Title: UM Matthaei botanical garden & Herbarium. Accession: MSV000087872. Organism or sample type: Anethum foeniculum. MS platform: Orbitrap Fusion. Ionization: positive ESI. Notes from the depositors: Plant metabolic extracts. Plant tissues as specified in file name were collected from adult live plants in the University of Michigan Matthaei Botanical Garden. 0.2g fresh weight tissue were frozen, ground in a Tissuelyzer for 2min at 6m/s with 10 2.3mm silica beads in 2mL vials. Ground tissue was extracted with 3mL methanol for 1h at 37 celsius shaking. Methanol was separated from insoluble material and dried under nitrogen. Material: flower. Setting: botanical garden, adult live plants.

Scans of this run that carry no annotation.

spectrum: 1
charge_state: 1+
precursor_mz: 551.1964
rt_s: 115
mz_array: [136.0617, 152.0565, 268.1036, 284.0988]
intensity_array: [119, 999, 224, 49]

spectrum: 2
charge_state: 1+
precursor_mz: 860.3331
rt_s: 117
mz_array: [107.1015, 116.0710, 133.1460, 161.0599, 191.0696, 276.0923, 276.1227, 288.1224, 306.1324, 457.2084, 501.1982, 650.2612, 698.2803, 860.3314]
intensity_array: [25, 36, 25, 32, 26, 48, 999, 28, 271, 83, 63, 136, 205, 62]

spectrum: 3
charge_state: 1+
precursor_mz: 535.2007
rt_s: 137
mz_array: [81.0645, 136.0617, 152.0565, 252.1091, 268.1039, 334.9097, 334.9457]
intensity_array: [20, 247, 999, 188, 83, 28, 31]

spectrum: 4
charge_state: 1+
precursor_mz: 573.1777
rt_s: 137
mz_array: [82.8950, 82.9387, 136.0614, 152.0563, 174.0385, 290.0855, 306.0806, 334.8539, 334.8885, 334.9246]
intensity_array: [16, 11, 13, 20, 999, 705, 596, 23, 27, 16]

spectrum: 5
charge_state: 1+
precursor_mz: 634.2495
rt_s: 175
mz_array: [82.9231, 116.0709, 161.0598, 229.0755, 276.1227, 285.9152, 307.1534, 334.8534, 349.4142, 422.9781, 472.1961, 525.6391, 550.2495, 634.2484]
intensity_array: [24, 25, 37, 19, 999, 22, 22, 58, 20, 23, 374, 22, 21, 138]

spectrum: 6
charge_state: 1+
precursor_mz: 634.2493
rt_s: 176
mz_array: [161.0598, 193.9599, 262.1771, 276.1227, 304.9885, 334.8362, 423.0363, 440.7814, 472.1956, 634.2487]
intensity_array: [29, 20, 24, 999, 19, 66, 42, 21, 362, 141]

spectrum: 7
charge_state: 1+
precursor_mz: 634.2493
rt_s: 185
mz_array: [60.9578, 116.0708, 161.0590, 186.1992, 221.0980, 276.1227, 305.3531, 334.8486, 334.8862, 451.2621, 472.1964, 634.2497]
intensity_array: [11, 26, 30, 13, 11, 999, 13, 32, 25, 13, 305, 100]

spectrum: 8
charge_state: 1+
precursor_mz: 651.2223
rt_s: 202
mz_array: [188.0700, 189.0734, 205.0975, 206.0990, 243.0432, 261.0540, 279.0640, 316.0596, 334.8083, 334.8452, 402.1119, 422.9861, 430.1076, 447.1330]
intensity_array: [120, 54, 98, 48, 34, 467, 154, 77, 54, 58, 155, 36, 228, 999]

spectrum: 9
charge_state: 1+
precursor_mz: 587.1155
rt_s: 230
mz_array: [68.9675, 82.9268, 111.0554, 150.8202, 195.0852, 209.0805, 210.0848, 245.2182, 334.7725, 334.8130, 359.4214, 393.0711, 411.0815, 422.9497]
intensity_array: [33, 40, 71, 46, 37, 90, 56, 38, 90, 113, 37, 999, 340, 53]

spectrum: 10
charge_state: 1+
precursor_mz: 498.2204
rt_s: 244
mz_array: [69.0342, 70.0657, 127.0390, 136.0617, 204.0880, 213.0756, 222.0982, 231.0860, 266.0881, 348.1295, 366.1413, 392.1188, 410.1298, 498.2177]
intensity_array: [80, 46, 63, 999, 85, 72, 170, 52, 63, 97, 117, 48, 185, 104]

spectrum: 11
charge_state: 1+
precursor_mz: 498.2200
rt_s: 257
mz_array: [82.9222, 127.0389, 136.0616, 213.0759, 213.1231, 222.0985, 231.0869, 334.7356, 334.7722, 348.1298, 366.1400, 410.1336, 414.2003, 498.2190]
intensity_array: [68, 95, 999, 68, 75, 70, 96, 75, 163, 93, 91, 66, 90, 129]

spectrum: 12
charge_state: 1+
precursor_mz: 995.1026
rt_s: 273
mz_array: [340.9987, 359.0057, 377.0175, 395.0279, 401.0187, 419.0281, 447.0232, 455.0262, 457.0086, 475.0182, 517.0292, 643.0383, 661.0489, 684.0646]
intensity_array: [62, 127, 799, 197, 73, 110, 53, 46, 49, 72, 44, 835, 999, 86]

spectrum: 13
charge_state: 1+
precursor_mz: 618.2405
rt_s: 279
mz_array: [97.0286, 97.0651, 115.0754, 136.0617, 181.0856, 232.1190, 241.1071, 250.1293, 294.1196, 376.1607, 394.1721, 420.1516, 438.1611, 618.2413]
intensity_array: [45, 158, 47, 999, 49, 92, 73, 173, 75, 128, 81, 53, 186, 59]

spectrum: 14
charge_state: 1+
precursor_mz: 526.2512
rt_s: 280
mz_array: [97.0287, 97.0652, 127.0389, 136.0617, 232.1189, 241.1064, 250.1296, 259.1166, 294.1193, 376.1609, 394.1724, 420.1519, 438.1617, 526.2509]
intensity_array: [32, 145, 42, 999, 60, 67, 118, 39, 64, 87, 101, 34, 134, 86]

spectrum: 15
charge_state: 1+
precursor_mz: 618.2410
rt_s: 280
mz_array: [75.9702, 97.0650, 136.0616, 241.1071, 250.1286, 334.7495, 334.7849, 334.8199, 376.1603, 394.1716, 422.1603, 429.6973, 438.1604, 585.9092]
intensity_array: [58, 102, 999, 99, 137, 97, 169, 155, 172, 84, 77, 70, 152, 69]

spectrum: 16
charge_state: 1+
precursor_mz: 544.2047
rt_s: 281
mz_array: [69.0341, 97.0288, 127.0386, 135.0800, 136.0616, 204.0878, 213.0756, 222.0979, 266.0883, 348.1296, 366.1396, 392.1187, 410.1292, 544.2027]
intensity_array: [77, 44, 70, 25, 999, 70, 102, 101, 37, 110, 41, 34, 142, 67]

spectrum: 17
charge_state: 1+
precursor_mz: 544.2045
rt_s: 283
mz_array: [69.0341, 97.0287, 127.0389, 135.0806, 136.0616, 204.0874, 213.0759, 222.0981, 266.0889, 348.1291, 366.1421, 392.1196, 410.1304, 544.2031]
intensity_array: [52, 28, 62, 22, 999, 41, 71, 122, 53, 67, 38, 33, 113, 93]

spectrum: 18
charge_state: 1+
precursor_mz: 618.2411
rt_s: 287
mz_array: [97.0289, 97.0649, 115.0755, 136.0617, 140.0677, 181.0856, 232.1186, 241.1072, 250.1291, 317.0408, 376.1614, 394.1707, 438.1595, 618.2449]
intensity_array: [39, 170, 37, 999, 37, 55, 87, 93, 82, 37, 107, 90, 113, 69]

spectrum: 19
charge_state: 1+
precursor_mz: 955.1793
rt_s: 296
mz_array: [85.0289, 153.0180, 287.0540, 301.0334, 303.0489, 313.0320, 315.0492, 316.0572, 317.0651, 465.0805, 479.1181, 599.0817, 603.0783, 617.0919]
intensity_array: [62, 311, 495, 141, 59, 151, 85, 361, 999, 51, 65, 125, 55, 696]

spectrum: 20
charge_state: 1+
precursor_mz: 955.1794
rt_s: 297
mz_array: [153.0179, 273.0387, 287.0548, 301.0336, 303.0504, 313.0328, 315.0492, 316.0580, 317.0653, 334.7673, 334.8062, 465.0813, 599.0806, 617.0920]
intensity_array: [282, 54, 502, 140, 68, 189, 146, 310, 999, 52, 110, 76, 135, 789]

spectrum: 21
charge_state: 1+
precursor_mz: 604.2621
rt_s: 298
mz_array: [97.0286, 97.0650, 127.0390, 136.0617, 232.1190, 241.1062, 250.1293, 259.1177, 294.1197, 376.1609, 394.1706, 420.1512, 438.1612, 604.2596]
intensity_array: [35, 118, 47, 999, 55, 53, 142, 40, 96, 82, 89, 46, 167, 87]

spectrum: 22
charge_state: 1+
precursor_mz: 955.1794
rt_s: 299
mz_array: [151.0390, 153.0184, 287.0543, 301.0340, 303.0496, 313.0333, 315.0494, 316.0576, 317.0651, 435.0689, 465.0810, 599.0815, 603.0735, 617.0920]
intensity_array: [72, 248, 701, 97, 98, 253, 127, 203, 868, 110, 106, 165, 61, 999]

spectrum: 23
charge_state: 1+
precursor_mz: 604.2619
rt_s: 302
mz_array: [97.0285, 97.0650, 136.0618, 232.1192, 241.1068, 250.1295, 294.1216, 334.7919, 334.8322, 334.9073, 376.1618, 394.1709, 438.1613, 604.2641]
intensity_array: [35, 99, 999, 33, 44, 116, 42, 86, 81, 35, 86, 113, 190, 93]

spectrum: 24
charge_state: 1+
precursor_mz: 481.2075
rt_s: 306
mz_array: [68.0957, 142.0862, 233.1504, 303.0489, 304.0535, 305.0541, 310.2946, 334.7554, 334.7941, 334.8476, 395.2037, 419.2037, 437.2151, 481.2039]
intensity_array: [25, 34, 62, 124, 84, 186, 34, 60, 100, 35, 78, 36, 345, 999]

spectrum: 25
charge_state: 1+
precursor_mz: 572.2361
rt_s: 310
mz_array: [97.0288, 97.0651, 127.0392, 136.0617, 241.1074, 250.1289, 259.1168, 294.1193, 334.7878, 334.8269, 376.1591, 394.1706, 438.1621, 572.2347]
intensity_array: [25, 162, 34, 999, 49, 58, 81, 38, 41, 68, 28, 120, 63, 79]

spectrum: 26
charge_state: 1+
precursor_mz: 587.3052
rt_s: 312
mz_array: [56.0877, 154.9047, 257.7927, 321.1119, 334.7850, 334.8257, 492.4746, 587.3026]
intensity_array: [48, 55, 63, 68, 154, 180, 67, 999]

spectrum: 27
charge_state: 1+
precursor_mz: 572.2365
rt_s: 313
mz_array: [97.0287, 97.0651, 115.0755, 127.0390, 136.0616, 232.1190, 241.1066, 250.1295, 294.1193, 376.1608, 394.1714, 420.1504, 438.1613, 572.2346]
intensity_array: [27, 107, 24, 31, 999, 46, 52, 87, 51, 67, 37, 25, 100, 61]

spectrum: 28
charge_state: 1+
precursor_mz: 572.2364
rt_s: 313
mz_array: [97.0287, 97.0651, 115.0754, 127.0390, 136.0616, 232.1187, 241.1066, 250.1295, 294.1190, 376.1611, 394.1717, 420.1513, 438.1615, 572.2338]
intensity_array: [28, 104, 27, 32, 999, 43, 57, 90, 47, 68, 35, 27, 113, 71]

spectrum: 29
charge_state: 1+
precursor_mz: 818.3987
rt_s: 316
mz_array: [281.1852, 333.1801, 334.7961, 334.8376, 418.1707, 444.1556, 462.1669, 494.1889, 538.2175, 698.3554, 724.3349, 742.3411, 774.3678, 818.3914]
intensity_array: [290, 806, 144, 184, 128, 237, 162, 134, 276, 141, 203, 999, 109, 455]

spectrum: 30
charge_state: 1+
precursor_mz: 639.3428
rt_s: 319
mz_array: [85.0290, 227.0578, 241.0742, 259.0846, 303.1263, 321.1359, 331.0804, 334.7220, 334.7630, 339.1475, 357.1580, 380.1736, 639.3402]
intensity_array: [16, 10, 57, 20, 12, 37, 213, 13, 22, 999, 211, 42, 77]

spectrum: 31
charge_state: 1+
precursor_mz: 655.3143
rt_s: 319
mz_array: [163.0377, 225.0203, 239.0361, 243.0302, 257.0467, 280.0618, 319.0985, 320.1046, 334.8126, 334.8529, 337.1083, 355.1195, 356.1230, 551.0891]
intensity_array: [56, 36, 562, 99, 728, 53, 365, 38, 106, 57, 253, 999, 55, 39]

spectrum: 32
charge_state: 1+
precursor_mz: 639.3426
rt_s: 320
mz_array: [85.0289, 241.0745, 259.0853, 321.1363, 331.0810, 339.1474, 357.1581, 380.1745, 415.1727, 639.3377]
intensity_array: [16, 45, 14, 30, 148, 999, 206, 42, 17, 88]

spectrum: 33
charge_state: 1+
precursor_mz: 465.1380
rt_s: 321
mz_array: [66.0783, 138.9556, 139.8783, 214.0218, 217.0851, 271.0413, 303.0497, 317.0266, 334.7795, 334.8163, 379.1360, 421.1467, 451.0786, 465.1342]
intensity_array: [57, 55, 58, 69, 82, 84, 101, 115, 107, 257, 186, 692, 65, 999]

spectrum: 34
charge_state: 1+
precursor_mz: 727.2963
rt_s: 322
mz_array: [82.9155, 89.8611, 228.2430, 228.2666, 334.7988, 334.8428, 485.1543, 555.5429, 633.2335, 651.2413, 727.2958]
intensity_array: [73, 48, 57, 61, 177, 204, 117, 65, 161, 999, 190]

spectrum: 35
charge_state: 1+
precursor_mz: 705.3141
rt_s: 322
mz_array: [122.0965, 138.0910, 216.1379, 366.1814, 418.1763, 444.1544, 462.1635, 494.1910, 539.2668, 583.2559, 585.2688, 611.2508, 629.2593, 661.2845]
intensity_array: [158, 163, 510, 133, 182, 141, 224, 999, 132, 193, 132, 297, 456, 313]

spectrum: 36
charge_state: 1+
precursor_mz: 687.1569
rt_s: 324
mz_array: [85.0290, 131.0338, 159.0293, 161.0594, 192.0780, 193.0849, 273.0386, 301.0351, 327.0495, 339.0479, 357.0599, 461.0865, 493.1102, 511.1229]
intensity_array: [32, 21, 15, 41, 58, 28, 18, 54, 104, 36, 91, 113, 122, 999]

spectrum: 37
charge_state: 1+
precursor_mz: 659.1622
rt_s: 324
mz_array: [112.9004, 125.9640, 135.0804, 220.0965, 317.0286, 391.1169, 391.1642, 393.1331, 419.1106, 437.1227, 465.1166, 471.9340, 472.9233, 483.1299]
intensity_array: [27, 26, 30, 36, 769, 489, 52, 86, 75, 999, 165, 26, 33, 76]

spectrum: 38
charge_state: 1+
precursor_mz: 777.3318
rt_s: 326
mz_array: [203.0528, 271.0423, 334.8013, 334.8407, 334.8605, 348.2058, 349.2137, 511.2687, 529.2744, 553.2775, 597.2659, 670.4050, 733.3414, 777.3309]
intensity_array: [42, 76, 100, 56, 38, 42, 73, 55, 62, 267, 999, 39, 64, 126]

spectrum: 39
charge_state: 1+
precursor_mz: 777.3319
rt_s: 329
mz_array: [63.9632, 79.0046, 236.2571, 243.0183, 245.0623, 287.0379, 289.0525, 382.8243, 511.2663, 513.2827, 615.2781, 777.3240]
intensity_array: [21, 21, 26, 25, 41, 83, 999, 25, 680, 66, 57, 177]

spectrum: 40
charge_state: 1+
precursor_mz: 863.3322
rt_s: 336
mz_array: [62.8873, 104.8694, 289.0527, 360.4454, 467.0297, 553.2761, 597.2662]
intensity_array: [48, 56, 385, 63, 78, 210, 999]

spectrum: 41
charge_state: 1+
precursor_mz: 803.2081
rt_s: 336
mz_array: [219.0173, 237.0276, 261.0278, 279.0383, 335.0805, 353.0901, 371.1003, 377.0891, 395.1006, 413.1119, 421.0803, 437.1127, 497.1322, 539.1420]
intensity_array: [298, 278, 552, 426, 197, 985, 171, 275, 999, 113, 201, 281, 131, 226]

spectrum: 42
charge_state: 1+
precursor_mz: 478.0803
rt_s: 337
mz_array: [158.9743, 186.9685, 198.9688, 216.9786, 234.9895, 253.0001, 258.0059, 273.0197, 291.0304, 302.9796, 334.8278, 351.0518, 369.0627, 437.0511]
intensity_array: [59, 58, 81, 174, 999, 87, 75, 168, 106, 78, 80, 738, 198, 64]

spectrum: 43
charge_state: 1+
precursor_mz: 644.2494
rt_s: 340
mz_array: [152.0565, 165.0909, 166.0945, 227.0834, 301.0339, 303.0497, 304.0519, 334.7923, 334.8290, 450.1255, 468.1370, 512.2053, 528.1995, 644.2458]
intensity_array: [33, 274, 111, 23, 29, 164, 172, 54, 31, 49, 38, 999, 479, 136]

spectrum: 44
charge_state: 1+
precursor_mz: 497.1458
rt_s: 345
mz_array: [121.0649, 135.0804, 214.9216, 287.0551, 311.0580, 331.0443, 334.8430, 343.0795, 391.1169, 392.7650, 419.1121, 437.1224, 451.1382, 479.1314]
intensity_array: [25, 22, 22, 35, 24, 999, 71, 49, 788, 25, 95, 196, 139, 123]

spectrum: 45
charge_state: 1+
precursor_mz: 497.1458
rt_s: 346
mz_array: [68.9788, 183.8399, 301.9842, 331.0438, 391.1168, 419.1101, 437.1225, 451.1383, 479.1353]
intensity_array: [50, 69, 70, 999, 794, 145, 203, 190, 105]

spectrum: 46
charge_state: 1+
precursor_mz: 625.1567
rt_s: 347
mz_array: [121.0648, 147.0801, 148.0881, 153.0183, 220.8692, 273.0388, 295.0944, 301.0342, 313.0729, 323.0921, 341.0663, 393.1331, 449.1222, 449.1841]
intensity_array: [62, 55, 133, 346, 44, 146, 58, 477, 44, 104, 131, 58, 999, 65]

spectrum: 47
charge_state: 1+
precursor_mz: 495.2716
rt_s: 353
mz_array: [184.1118, 186.1283, 199.1239, 203.0530, 218.0661, 242.1172, 283.1435, 330.1694, 334.7949, 343.1007, 359.1959, 385.1759, 403.1856, 421.1961]
intensity_array: [253, 160, 77, 80, 122, 617, 331, 118, 175, 253, 156, 112, 999, 187]

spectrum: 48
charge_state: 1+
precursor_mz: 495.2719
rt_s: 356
mz_array: [184.1117, 186.1277, 188.0710, 218.0654, 242.1171, 283.1429, 330.1691, 334.8664, 355.1733, 359.1962, 385.1752, 386.1615, 403.1857, 421.1963]
intensity_array: [185, 148, 67, 93, 530, 334, 58, 156, 70, 158, 100, 76, 999, 280]

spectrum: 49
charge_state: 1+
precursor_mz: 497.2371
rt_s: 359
mz_array: [63.0412, 64.0850, 339.1794, 357.1874, 378.8291, 479.2243, 497.2347]
intensity_array: [15, 14, 96, 555, 19, 150, 999]

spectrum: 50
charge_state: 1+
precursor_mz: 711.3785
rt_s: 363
mz_array: [267.0675, 271.0625, 271.7009, 285.0776, 308.0934, 321.1584, 334.9036, 347.1299, 351.2101, 365.1406, 366.1399, 376.9193, 383.1512, 384.1546]
intensity_array: [999, 40, 45, 364, 70, 67, 126, 214, 54, 298, 41, 35, 754, 61]

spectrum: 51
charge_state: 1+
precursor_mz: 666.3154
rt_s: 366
mz_array: [82.9027, 84.0008, 153.0667, 271.6982, 334.8966, 334.9344, 334.9945, 423.0677, 476.2298, 534.2709, 550.2653, 641.4915, 666.3115]
intensity_array: [28, 27, 26, 36, 60, 89, 28, 41, 48, 999, 115, 29, 280]

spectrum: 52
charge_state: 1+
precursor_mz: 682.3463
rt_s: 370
mz_array: [82.8989, 152.0565, 271.7020, 327.1393, 334.8663, 334.9135, 342.1522, 422.9847, 444.5226, 446.3284, 544.2404, 550.3019, 566.2974, 682.3442]
intensity_array: [16, 32, 13, 15, 22, 28, 11, 11, 14, 13, 12, 999, 283, 172]

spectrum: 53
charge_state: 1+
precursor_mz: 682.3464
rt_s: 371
mz_array: [152.0563, 240.2564, 550.3024, 550.3842, 566.2965, 674.0483, 682.3411]
intensity_array: [80, 38, 999, 66, 732, 52, 105]

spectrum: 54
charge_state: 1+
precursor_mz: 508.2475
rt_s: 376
mz_array: [69.0704, 86.0968, 132.1021, 135.0803, 173.0961, 227.0829, 359.1401, 508.2454]
intensity_array: [29, 999, 23, 21, 54, 286, 22, 219]

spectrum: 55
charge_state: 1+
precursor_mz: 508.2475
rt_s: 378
mz_array: [69.0705, 86.0968, 132.1018, 135.0806, 173.0962, 219.1017, 227.0830, 359.1406, 508.2455]
intensity_array: [10, 999, 25, 19, 48, 13, 267, 17, 239]

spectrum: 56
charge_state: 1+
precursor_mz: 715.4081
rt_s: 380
mz_array: [257.0830, 267.0674, 268.0717, 271.0625, 285.0779, 308.0937, 349.1454, 362.7381, 367.1565, 385.1670, 386.1714, 550.2991, 574.4879, 593.6901]
intensity_array: [31, 999, 24, 25, 359, 74, 170, 19, 261, 441, 33, 18, 95, 19]

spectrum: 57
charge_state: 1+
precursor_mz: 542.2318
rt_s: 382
mz_array: [82.9059, 120.0808, 135.0806, 166.0860, 173.0960, 227.0829, 334.9019, 334.9435, 359.1402, 462.8092, 542.2303]
intensity_array: [11, 999, 19, 37, 57, 282, 30, 27, 18, 10, 179]

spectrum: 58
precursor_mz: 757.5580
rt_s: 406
mz_array: [124.9999, 147.0440, 163.0388, 184.0732, 185.0768, 217.0489, 291.0858, 639.2442, 757.5564]
intensity_array: [21, 31, 185, 999, 133, 24, 75, 14, 140]

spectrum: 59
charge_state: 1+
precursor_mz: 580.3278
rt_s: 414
mz_array: [53.0510, 120.0808, 135.0800, 147.0435, 148.0474, 166.0865, 183.7840, 265.1793, 281.0714, 330.6638, 415.9488, 449.4209, 462.1816, 580.3243]
intensity_array: [52, 999, 68, 71, 73, 61, 43, 254, 52, 59, 56, 57, 186, 348]

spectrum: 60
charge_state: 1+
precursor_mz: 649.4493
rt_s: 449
mz_array: [59.0499, 131.1067, 177.0881, 193.1192, 207.0985, 223.1298, 253.1404, 269.1717, 283.1505, 293.1728, 297.1671, 299.1829, 339.2138, 369.2250]
intensity_array: [32, 44, 973, 341, 511, 999, 582, 89, 36, 19, 19, 67, 22, 40]

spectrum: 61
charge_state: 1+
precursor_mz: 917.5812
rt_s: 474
mz_array: [503.2429, 517.2238, 521.2557, 551.2662, 552.2786, 565.2433, 579.2628, 606.2469, 607.2544, 621.2431, 639.2779, 885.5507, 899.5344, 917.5730]
intensity_array: [178, 101, 113, 721, 327, 347, 547, 115, 353, 213, 999, 304, 110, 512]

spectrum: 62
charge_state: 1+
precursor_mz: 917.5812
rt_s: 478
mz_array: [503.2439, 521.2542, 551.2661, 552.2782, 565.2433, 579.2617, 580.2710, 606.2473, 607.2551, 621.2548, 639.2803, 830.5713, 885.5524, 917.5744]
intensity_array: [198, 129, 725, 329, 267, 586, 83, 116, 393, 170, 999, 80, 323, 552]

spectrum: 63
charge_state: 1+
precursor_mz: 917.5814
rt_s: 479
mz_array: [503.2436, 521.2535, 547.2321, 551.2664, 552.2775, 565.2436, 579.2615, 606.2474, 607.2548, 621.2536, 639.2808, 830.5690, 885.5523, 917.5737]
intensity_array: [181, 99, 76, 727, 354, 281, 586, 122, 359, 170, 999, 76, 247, 497]

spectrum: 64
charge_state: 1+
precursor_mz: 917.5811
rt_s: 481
mz_array: [503.2442, 521.2539, 551.2661, 552.2780, 565.2439, 579.2620, 580.2685, 606.2458, 607.2546, 621.2589, 639.2807, 799.5506, 885.5510, 917.5746]
intensity_array: [183, 132, 786, 360, 277, 567, 98, 144, 369, 172, 999, 86, 280, 502]

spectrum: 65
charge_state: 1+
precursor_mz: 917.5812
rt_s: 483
mz_array: [503.2445, 521.2538, 547.2338, 551.2661, 552.2786, 565.2442, 579.2621, 606.2460, 607.2548, 621.2492, 639.2800, 885.5513, 899.5441, 917.5743]
intensity_array: [168, 120, 94, 750, 329, 287, 584, 130, 353, 191, 999, 266, 72, 500]

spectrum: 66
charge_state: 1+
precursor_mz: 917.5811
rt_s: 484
mz_array: [503.2433, 517.2230, 521.2551, 547.2359, 551.2661, 552.2783, 565.2440, 579.2616, 606.2468, 607.2544, 621.2600, 639.2808, 885.5510, 917.5748]
intensity_array: [191, 76, 103, 77, 761, 322, 273, 579, 127, 361, 167, 999, 260, 535]

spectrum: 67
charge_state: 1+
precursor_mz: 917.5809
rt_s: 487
mz_array: [503.2433, 521.2554, 547.2336, 551.2656, 552.2770, 565.2431, 579.2611, 580.2683, 606.2472, 607.2545, 621.2579, 639.2799, 885.5505, 917.5732]
intensity_array: [172, 107, 80, 868, 355, 275, 579, 88, 131, 350, 185, 999, 281, 512]

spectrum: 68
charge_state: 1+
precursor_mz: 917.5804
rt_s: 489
mz_array: [503.2432, 521.2538, 547.2330, 551.2658, 552.2773, 565.2438, 579.2614, 580.2686, 606.2454, 607.2548, 621.2562, 639.2800, 885.5510, 917.5740]
intensity_array: [159, 120, 83, 818, 338, 297, 595, 84, 118, 399, 167, 999, 302, 521]

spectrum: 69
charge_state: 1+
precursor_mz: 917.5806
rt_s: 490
mz_array: [503.2432, 521.2546, 551.2657, 552.2774, 565.2435, 579.2612, 606.2463, 607.2542, 621.2470, 639.2799, 830.5698, 885.5513, 899.5334, 917.5730]
intensity_array: [190, 114, 711, 350, 304, 567, 113, 358, 170, 999, 72, 283, 71, 525]

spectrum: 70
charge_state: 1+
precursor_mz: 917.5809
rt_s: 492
mz_array: [503.2427, 521.2546, 547.2328, 551.2655, 552.2760, 565.2434, 579.2615, 606.2455, 607.2545, 621.2595, 639.2805, 799.5493, 885.5513, 917.5733]
intensity_array: [181, 89, 74, 756, 347, 249, 564, 118, 377, 163, 999, 74, 314, 509]

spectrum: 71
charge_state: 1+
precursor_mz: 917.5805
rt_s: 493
mz_array: [503.2432, 521.2555, 547.2348, 551.2654, 552.2761, 565.2438, 579.2615, 580.2687, 606.2471, 607.2541, 621.2617, 639.2805, 885.5505, 917.5731]
intensity_array: [177, 117, 88, 801, 384, 276, 581, 99, 131, 365, 169, 999, 280, 566]

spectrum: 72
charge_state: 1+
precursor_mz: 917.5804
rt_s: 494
mz_array: [503.2430, 521.2539, 547.2346, 551.2659, 552.2767, 565.2444, 579.2618, 606.2452, 607.2545, 621.2651, 639.2811, 830.5674, 885.5505, 917.5736]
intensity_array: [188, 105, 90, 823, 351, 298, 601, 130, 365, 171, 999, 78, 281, 520]

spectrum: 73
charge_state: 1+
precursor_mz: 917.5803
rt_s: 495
mz_array: [503.2443, 521.2551, 551.2655, 552.2767, 565.2440, 579.2615, 580.2675, 606.2463, 607.2546, 621.2660, 639.2809, 799.5521, 885.5504, 917.5739]
intensity_array: [170, 110, 826, 357, 281, 555, 88, 138, 361, 167, 999, 80, 278, 556]

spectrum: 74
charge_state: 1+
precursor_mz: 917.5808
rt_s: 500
mz_array: [503.2436, 521.2551, 547.2316, 551.2661, 552.2769, 565.2447, 579.2614, 580.2668, 606.2449, 607.2543, 621.2566, 639.2806, 885.5522, 917.5733]
intensity_array: [175, 104, 90, 767, 332, 300, 565, 84, 131, 340, 158, 999, 285, 508]

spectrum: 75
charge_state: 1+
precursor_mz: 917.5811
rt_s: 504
mz_array: [503.2440, 521.2535, 551.2663, 552.2789, 565.2440, 579.2621, 580.2692, 606.2482, 607.2550, 621.2581, 639.2808, 885.5501, 899.5303, 917.5743]
intensity_array: [160, 92, 661, 304, 276, 535, 82, 115, 306, 179, 999, 258, 78, 552]

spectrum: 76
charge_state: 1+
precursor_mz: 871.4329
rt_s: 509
mz_array: [298.9518, 313.2734, 333.1498, 335.2574, 336.9671, 354.9781, 372.9880, 407.1893, 533.2557, 592.2674, 593.2780, 611.2172, 615.1924, 633.2007]
intensity_array: [257, 686, 999, 464, 117, 275, 621, 237, 128, 135, 315, 508, 405, 315]

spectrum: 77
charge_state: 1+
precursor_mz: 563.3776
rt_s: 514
mz_array: [82.9078, 107.0856, 131.1068, 177.0881, 193.1190, 207.0986, 223.1301, 253.1404, 283.1512, 299.1816, 329.1926, 334.9921, 335.0316, 369.2237]
intensity_array: [35, 38, 64, 936, 132, 999, 381, 626, 259, 36, 203, 83, 58, 66]

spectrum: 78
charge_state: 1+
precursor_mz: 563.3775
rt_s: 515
mz_array: [177.0882, 193.1191, 207.0987, 223.1297, 253.1403, 283.1511, 299.1822, 329.1928, 335.0098, 335.0509, 335.0701, 369.2233, 392.7395, 398.9198]
intensity_array: [805, 128, 999, 465, 614, 207, 57, 149, 119, 46, 56, 54, 37, 38]

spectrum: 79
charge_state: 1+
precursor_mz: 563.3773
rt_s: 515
mz_array: [82.9157, 177.0881, 193.1194, 207.0986, 223.1301, 253.1404, 283.1510, 299.1818, 301.1609, 329.1926, 334.9931, 335.0336, 369.2244, 403.3008]
intensity_array: [65, 999, 165, 982, 573, 725, 232, 73, 51, 158, 126, 70, 82, 53]

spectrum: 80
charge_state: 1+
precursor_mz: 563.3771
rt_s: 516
mz_array: [59.0501, 117.8468, 131.1066, 136.9148, 177.0881, 193.1190, 207.0986, 223.1298, 253.1400, 283.1502, 329.1935, 334.9792, 335.0151, 423.2149]
intensity_array: [49, 52, 66, 55, 971, 154, 999, 526, 748, 260, 239, 64, 151, 71]

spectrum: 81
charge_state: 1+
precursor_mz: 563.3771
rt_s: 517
mz_array: [131.1064, 177.0881, 193.1201, 207.0987, 223.1300, 253.1402, 283.1503, 329.1927, 334.9936, 335.0372, 335.0579, 369.2226, 551.3810, 558.9645]
intensity_array: [59, 999, 145, 894, 586, 732, 256, 218, 164, 69, 76, 90, 71, 59]
